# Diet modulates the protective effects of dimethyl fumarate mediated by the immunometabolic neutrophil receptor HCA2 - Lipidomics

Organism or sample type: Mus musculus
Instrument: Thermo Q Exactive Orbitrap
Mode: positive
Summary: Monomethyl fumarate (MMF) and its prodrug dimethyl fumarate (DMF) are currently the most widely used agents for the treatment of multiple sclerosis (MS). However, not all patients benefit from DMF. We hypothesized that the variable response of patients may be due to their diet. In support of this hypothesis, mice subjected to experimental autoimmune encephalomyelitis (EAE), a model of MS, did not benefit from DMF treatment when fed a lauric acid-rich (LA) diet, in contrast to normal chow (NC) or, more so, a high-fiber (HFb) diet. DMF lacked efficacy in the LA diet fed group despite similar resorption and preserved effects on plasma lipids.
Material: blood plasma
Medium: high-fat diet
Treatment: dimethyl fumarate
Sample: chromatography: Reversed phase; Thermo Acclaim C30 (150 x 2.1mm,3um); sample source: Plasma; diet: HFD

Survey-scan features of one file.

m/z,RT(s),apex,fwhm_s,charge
1591.248,909,1.2e6,10,1
750.576,909,1.1e6,12,1
1013.612,909,1.1e6,18,1
1613.226,909,8.8e5,10,1
810.153,909,8.1e5,12,-
1609.300,909,7.8e5,16,1
1081.600,909,6.7e5,19,1
769.657,909,6.3e5,15,-
894.559,909,5.7e5,12,-
778.574,909,5.6e5,12,-
1618.274,909,5.1e5,10,-
836.617,909,4.2e5,26,1
1587.313,909,4.1e5,12,-
959.639,909,3.3e5,15,1
670.635,909,3.2e5,12,-
878.140,909,2.3e5,10,-
839.700,913,2.1e6,15,1
852.683,913,2.1e6,42,1
826.568,913,1.2e6,12,1
1455.258,913,8.2e5,19,-
861.684,913,6.0e5,15,-
1632.302,913,4.6e5,15,-
833.586,913,3.2e5,56,-
962.544,913,2.7e5,15,-
1687.312,913,2.5e5,12,-
935.594,913,2.1e5,19,-
792.671,916,1.0e7,12,1
810.682,916,6.7e6,10,1
630.618,916,5.6e6,12,1
1620.329,916,4.3e6,12,-
892.680,916,3.6e6,16,1
668.595,916,3.5e6,12,1
628.603,916,2.2e6,12,-
612.608,916,8.7e5,8,1
1642.342,916,7.2e5,12,1
914.662,916,6.7e5,14,1
1013.738,916,4.0e5,12,-
890.622,916,4.0e5,19,-
900.649,916,3.7e5,10,1
648.629,916,3.2e5,10,-
1149.590,916,3.1e5,19,1
863.673,916,2.3e5,23,-
1095.621,916,2.1e5,14,-
880.683,916,1.9e5,14,-
1195.842,919,4.1e5,9,1
832.629,919,3.9e5,12,-
1217.823,921,3.4e5,11,-
996.743,923,1.6e6,14,1
1018.725,923,2.7e5,11,1
569.455,925,1.1e6,11,1
473.399,925,5.3e5,11,1
555.581,925,4.8e5,11,1
920.709,925,2.0e5,11,-
758.607,927,7.1e6,13,1
604.603,927,3.8e6,13,1
529.462,927,3.8e6,11,1
671.523,927,2.8e6,11,1
806.609,927,2.4e6,13,1
617.587,927,2.4e6,13,1
666.568,927,1.7e6,11,1
780.589,927,1.7e6,13,1
802.572,927,8.7e5,13,1
545.457,927,7.3e5,11,1
602.588,927,5.1e5,13,1
694.598,927,5.1e5,11,-
828.588,927,4.8e5,14,1
870.558,927,4.8e5,13,1
1594.322,927,3.4e5,10,-
620.598,927,3.3e5,13,-
938.546,927,3.1e5,13,1
850.572,927,2.8e5,14,1
687.496,927,2.1e5,11,-
766.656,930,9.2e6,13,1
784.668,930,7.9e6,13,1
970.727,930,4.0e6,12,1
1619.328,930,1.5e6,10,1
642.580,930,1.3e6,10,1
992.709,930,7.7e5,10,1
586.592,930,5.8e5,13,1
1014.689,930,2.6e5,10,1
918.697,930,2.4e5,14,1
622.614,930,2.4e5,10,1
891.624,930,2.2e5,22,-
1010.612,930,2.1e5,10,1
866.664,933,8.1e6,14,1
850.668,933,4.6e6,18,1
868.678,933,4.1e6,17,1
903.655,933,3.8e6,17,1
906.260,933,2.4e6,9,1
971.644,933,1.3e6,17,1
888.646,933,1.3e6,14,1
872.651,933,8.9e5,15,1
890.661,933,7.6e5,14,-
1107.619,933,6.2e5,17,1
920.645,933,5.6e5,17,1
669.620,933,5.1e5,12,1
654.640,933,5.1e5,11,1
631.528,933,3.8e5,14,1
1175.606,933,3.3e5,17,-
851.639,933,3.1e5,12,-
1648.346,933,2.9e5,9,1
820.620,933,2.7e5,14,1
956.634,933,2.6e5,17,1
985.660,933,2.5e5,29,1
961.613,933,2.4e5,15,-
1053.647,933,2.4e5,25,1
988.633,933,2.3e5,19,1
886.668,933,2.3e5,14,1
762.638,933,2.2e5,17,1
1029.601,933,2.1e5,14,-
1039.631,936,8.2e5,17,1
864.685,936,7.0e5,19,1
893.626,936,3.6e5,15,-
813.750,936,2.6e5,9,-
828.671,936,2.2e5,8,-
562.520,936,2.1e5,9,-
813.788,936,2.0e5,12,-
900.685,937,5.7e5,18,1
721.575,939,2.7e5,6,1
1176.609,939,2.3e5,17,-
1079.901,940,3.2e5,8,1
685.437,940,2.4e5,41,1
1498.939,942,7.1e5,10,1
1520.921,942,3.3e5,10,1
1515.967,942,2.4e5,13,1
618.580,942,2.2e5,9,1
808.624,945,2.0e6,20,1
688.623,945,1.5e6,14,1
666.641,945,1.1e6,12,1
830.605,945,4.2e5,18,1
917.673,945,3.8e5,31,-
667.604,945,3.7e5,11,1
842.665,948,7.5e6,19,1
827.703,948,5.1e6,18,1
789.686,948,3.4e6,16,1
972.745,948,2.0e6,10,1
849.685,948,1.1e6,20,-
864.647,948,1.0e6,22,1
593.600,948,8.0e5,12,1
946.729,948,7.7e5,10,1
811.667,948,7.4e5,18,1
615.581,948,4.8e5,12,1
852.588,948,3.1e5,23,1
994.726,948,2.9e5,10,1
932.635,948,2.8e5,19,1
1014.750,948,2.8e5,17,1
832.665,950,1.5e6,12,1
656.597,950,8.7e5,12,1
784.624,950,6.1e5,14,1
792.672,950,4.1e5,10,1
752.621,950,4.1e5,12,-
992.764,950,3.6e5,10,1
616.605,950,3.4e5,12,1
810.687,950,2.9e5,10,-
630.620,950,2.7e5,10,1
648.630,950,2.5e5,16,1
858.639,952,3.3e5,12,1
810.636,952,2.4e5,16,-
634.615,952,2.2e5,12,1
662.607,956,3.2e6,11,1
640.625,956,2.7e6,11,1
622.614,956,5.0e5,13,1
705.502,956,3.8e5,28,1
619.603,956,3.0e5,14,1
894.697,956,3.0e5,23,1
727.484,956,2.2e5,28,1
840.682,958,4.2e5,22,1
833.710,960,2.6e6,13,1
804.648,960,1.4e6,15,1
902.700,960,1.0e6,15,1
855.692,960,9.0e5,13,1
746.607,960,8.3e5,21,1
684.650,960,7.2e5,11,1
846.705,960,5.9e5,11,1
1463.285,960,5.0e5,9,1
830.663,960,4.8e5,26,1
758.643,960,4.2e5,40,1
808.661,960,3.0e5,15,-
924.683,960,2.8e5,15,1
1112.607,960,2.4e5,16,1
826.629,960,2.4e5,15,-
889.689,960,2.3e5,9,-
768.589,960,2.3e5,21,1
923.679,960,2.1e5,13,-
657.543,960,2.1e5,11,-
977.637,960,2.0e5,20,-
1624.343,962,1.2e6,11,1
908.644,962,8.0e5,16,1
874.668,962,7.9e5,25,1
834.599,962,7.0e5,9,1
630.580,962,6.9e5,13,1
996.741,962,6.5e5,11,1
839.638,962,6.3e5,15,1
905.669,962,5.6e5,16,1
796.623,962,5.3e5,13,1
824.168,962,5.2e5,13,-
756.553,962,4.0e5,9,-
1041.645,962,3.9e5,16,1
764.591,962,3.9e5,13,1
836.615,962,3.8e5,20,-
973.657,962,3.8e5,16,1
590.587,962,3.7e5,13,1
949.612,962,3.3e5,16,1
734.569,962,2.9e5,9,-
1602.363,962,2.7e5,9,1
1224.003,962,2.5e5,11,2
860.734,962,2.2e5,11,1
608.597,962,2.1e5,11,-
1258.000,962,2.0e5,9,2
891.654,965,5.9e6,16,1
852.685,965,3.2e6,25,1
959.642,965,1.9e6,16,1
876.684,965,1.5e6,24,1
1027.629,965,1.3e6,16,1
1095.618,965,9.6e5,16,1
948.742,965,8.9e5,11,1
904.715,965,7.1e5,20,1
881.625,965,6.2e5,16,1
964.737,965,4.6e5,11,1
517.461,965,3.2e5,8,1
1044.619,965,2.9e5,16,1
898.666,965,2.7e5,20,1
783.674,965,2.5e5,15,-
1693.333,965,1.9e5,9,-
960.143,965,1.9e5,9,-
1085.587,965,1.9e5,18,1
1163.605,967,5.1e5,16,1
976.631,967,3.9e5,16,-
1109.632,967,3.4e5,18,1
1231.592,967,2.9e5,18,1
1017.600,967,2.8e5,16,1
1177.621,967,2.4e5,16,1
846.293,968,5.7e6,9,1
860.651,968,2.0e5,30,1
830.569,972,3.9e5,9,-
831.699,972,3.1e5,10,1
810.639,974,3.3e6,11,1
832.620,974,8.0e5,19,1
669.619,974,6.8e5,13,1
854.603,974,5.2e5,13,1
922.589,974,2.2e5,11,1
820.665,975,9.6e6,11,1
780.673,975,3.5e6,11,1
618.620,975,1.5e6,11,1
856.620,975,3.3e5,11,1
600.609,975,2.6e5,11,1
798.684,978,3.0e6,11,1
850.670,978,1.6e6,30,1
834.638,978,1.5e6,13,1
668.656,978,7.9e5,11,1
999.763,978,3.2e5,20,-
772.622,978,2.2e5,14,1
888.650,978,2.1e5,11,1
650.646,978,1.9e5,11,1
619.528,979,2.0e6,11,1
671.560,979,1.5e6,11,1
830.709,979,7.8e5,9,-
656.597,979,7.5e5,11,1
880.678,979,7.1e5,14,1
758.608,979,5.7e5,12,1
631.567,979,4.7e5,11,1
666.605,979,4.2e5,9,1
616.604,979,3.6e5,11,1
579.536,979,3.3e5,11,1
782.572,981,3.9e6,7,1
785.590,981,4.6e5,7,-
1268.101,981,2.4e5,8,1
645.544,983,5.4e6,10,1
605.552,983,1.4e6,8,1
640.589,983,8.5e5,10,1
798.638,983,2.4e5,24,1
661.518,983,2.1e5,10,1
661.540,983,2.0e5,12,1
878.701,985,4.2e6,21,1
776.655,985,1.9e6,23,1
786.638,985,2.7e5,15,1
900.683,986,4.6e5,21,1
577.518,986,3.1e5,10,1
808.623,988,1.5e6,11,1
576.536,988,1.2e6,9,1
581.491,988,5.5e5,9,1
998.760,988,4.4e5,20,-
603.534,988,3.8e5,13,1
830.604,988,3.7e5,11,1
980.281,988,3.5e5,9,1
597.466,988,3.3e5,9,1
852.589,988,2.7e5,9,1
503.447,988,2.1e5,9,1
802.669,990,5.7e6,18,1
734.607,990,3.9e5,12,1
974.753,990,2.0e5,12,1
836.653,992,1.3e6,12,-
824.650,992,7.2e5,24,1
1022.759,992,5.6e5,12,1
858.635,992,2.6e5,12,1
1229.113,992,2.4e5,10,-
630.619,994,1.1e7,12,1
648.630,994,5.1e6,12,1
1318.234,994,1.8e6,8,1
612.608,994,1.2e6,10,1
841.717,994,1.1e6,17,1
782.604,994,6.2e5,13,1
686.585,994,5.8e5,12,1
707.679,994,3.7e5,12,1
706.682,994,3.0e5,10,-
660.591,994,2.4e5,10,-
863.700,994,2.3e5,15,1
749.548,996,2.8e6,11,1
760.622,996,2.3e6,13,1
744.593,996,1.2e6,11,1
856.675,996,1.2e6,23,1
727.567,996,1.1e6,11,1
619.603,996,7.7e5,13,1
810.682,996,4.1e5,11,1
804.587,996,3.9e5,10,1
1398.176,996,2.4e5,9,-
697.574,996,2.2e5,9,1
825.686,996,2.0e5,16,-
803.700,998,8.7e5,17,1
852.683,1003,7.5e6,19,1
854.697,1003,4.2e6,19,1
654.639,1003,1.8e6,13,1
874.665,1003,1.6e6,14,1
1266.199,1003,1.6e6,7,1
870.693,1003,1.5e6,16,1
676.620,1003,1.2e6,10,1
1000.768,1003,7.8e5,17,1
713.568,1003,6.0e5,10,-
1292.216,1003,4.4e5,6,-
708.612,1003,4.3e5,10,-
631.565,1003,3.5e5,11,-
772.659,1003,3.3e5,33,-
836.614,1003,2.1e5,53,-
604.601,1004,1.1e7,10,1
622.612,1004,5.0e6,10,1
1459.285,1004,4.9e6,10,1
810.637,1004,2.9e6,10,1
818.662,1004,2.6e6,12,1
815.620,1004,2.5e6,15,1
815.636,1004,1.9e6,15,1
922.658,1004,1.3e6,17,1
876.681,1004,1.3e6,14,-
586.591,1004,1.1e6,10,1
815.597,1004,9.3e5,12,-
837.614,1004,7.9e5,12,-
797.689,1004,6.3e5,19,1
832.618,1004,6.0e5,10,1
784.620,1004,5.8e5,13,-
1313.015,1004,5.7e5,10,2
1177.618,1004,5.6e5,21,1
669.617,1004,5.4e5,10,-
671.557,1004,5.0e5,13,-
990.646,1004,4.6e5,19,1
915.621,1004,4.4e5,12,1
840.643,1004,4.4e5,15,1
920.710,1004,4.3e5,13,1
874.747,1004,4.3e5,12,1
1123.649,1004,4.2e5,21,1
892.675,1004,3.4e5,13,1
773.660,1004,3.1e5,33,-
939.660,1004,2.9e5,12,2
1051.599,1004,2.7e5,15,1
660.567,1004,2.6e5,12,-
815.960,1004,2.3e5,12,-
967.638,1004,2.1e5,14,-
1059.637,1004,2.1e5,17,-
1652.371,1008,8.9e6,10,1
973.656,1008,3.3e6,17,1
1630.389,1008,2.8e6,10,1
838.182,1008,1.6e6,12,1
1245.026,1008,1.6e6,10,2
853.652,1008,1.6e6,12,1
1024.770,1008,1.1e6,12,1
877.727,1008,1.1e6,19,1
919.685,1008,1.1e6,15,1
1720.357,1008,1.0e6,10,1
778.607,1008,9.9e5,15,-
912.763,1008,8.3e5,17,1
895.638,1008,8.3e5,17,1
1279.022,1008,8.0e5,12,2
1732.411,1008,7.7e5,12,1
904.715,1008,6.1e5,32,1
1055.659,1008,5.6e5,17,1
987.673,1008,5.3e5,19,1
872.175,1008,5.1e5,12,-
1381.506,1008,4.7e5,10,-
1415.496,1008,4.2e5,11,-
1245.604,1008,4.1e5,23,1
963.627,1008,3.9e5,19,1
937.605,1008,3.9e5,15,1
1382.006,1008,3.9e5,10,-
929.637,1008,3.7e5,12,1
1347.008,1008,3.3e5,12,2
1288.017,1008,3.0e5,12,2
974.156,1008,2.9e5,12,-
1194.608,1008,2.8e5,19,1
1449.488,1008,2.7e5,12,-
899.650,1008,2.6e5,10,-
933.694,1008,2.6e5,21,-
1042.145,1008,2.4e5,14,-
